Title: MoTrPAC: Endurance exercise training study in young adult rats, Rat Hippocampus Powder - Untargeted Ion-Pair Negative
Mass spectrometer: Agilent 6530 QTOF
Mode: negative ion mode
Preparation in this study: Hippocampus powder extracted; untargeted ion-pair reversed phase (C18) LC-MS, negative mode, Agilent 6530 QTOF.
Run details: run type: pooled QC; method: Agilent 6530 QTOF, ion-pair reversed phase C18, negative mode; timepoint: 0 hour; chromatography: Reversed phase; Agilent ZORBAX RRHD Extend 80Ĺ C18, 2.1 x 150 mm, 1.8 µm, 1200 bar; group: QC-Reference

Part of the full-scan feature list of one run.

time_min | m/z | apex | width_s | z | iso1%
3.12 | 982.012 | 1.2e3 | 49 | - | -
3.14 | 692.914 | 1.0e3 | 8 | - | -
3.14 | 632.949 | 9.9e2 | 23 | - | -
3.17 | 516.949 | 1.2e3 | 9 | - | -
3.17 | 531.920 | 1.0e3 | 22 | - | -
3.19 | 614.922 | 1.1e3 | 9 | - | -
3.19 | 698.934 | 1.1e3 | 15 | - | -
3.19 | 656.951 | 1.1e3 | 24 | - | -
3.24 | 217.854 | 1.1e3 | 17 | - | -
3.24 | 612.913 | 1.1e3 | 17 | - | -
3.24 | 462.038 | 9.5e2 | 7 | - | -
3.26 | 529.925 | 1.5e3 | 21 | - | -
3.27 | 574.951 | 1.7e3 | 39 | - | -
3.27 | 201.957 | 1.6e3 | 11 | - | -
3.35 | 416.979 | 1.5e3 | 16 | - | -
3.39 | 616.925 | 1.2e3 | 12 | - | -
3.40 | 598.956 | 1.7e3 | 17 | - | -
3.49 | 456.995 | 1.4e3 | 39 | - | -
3.50 | 618.927 | 1.1e3 | 17 | - | -
3.52 | 658.939 | 1.1e3 | 11 | - | -
3.55 | 159.940 | 1.5e3 | 30 | - | -
3.55 | 365.919 | 1.3e3 | 15 | - | -
3.55 | 578.925 | 1.2e3 | 8 | - | -
3.55 | 291.989 | 1.1e3 | 34 | - | -
3.57 | 118.925 | 2.0e3 | 25 | - | -
3.57 | 656.949 | 1.1e3 | 10 | - | -
3.57 | 434.950 | 9.6e2 | 38 | - | -
3.59 | 652.927 | 9.7e2 | 7 | - | -
3.60 | 347.944 | 1.4e3 | 7 | - | -
3.60 | 532.922 | 1.1e3 | 32 | - | -
3.62 | 429.949 | 1.1e3 | 40 | - | -
3.62 | 514.955 | 1.1e3 | 12 | - | -
3.62 | 102.976 | 9.9e2 | 15 | - | -
3.62 | 562.987 | 9.8e2 | 11 | - | -
3.64 | 455.993 | 9.6e2 | 11 | - | -
3.65 | 392.963 | 1.3e3 | 11 | - | -
3.67 | 199.851 | 1.2e3 | 16 | - | -
3.69 | 114.935 | 1.0e3 | 6 | - | -
3.70 | 436.108 | 1.6e3 | 15 | - | -
3.72 | 147.050 | 1.4e3 | 5 | - | -
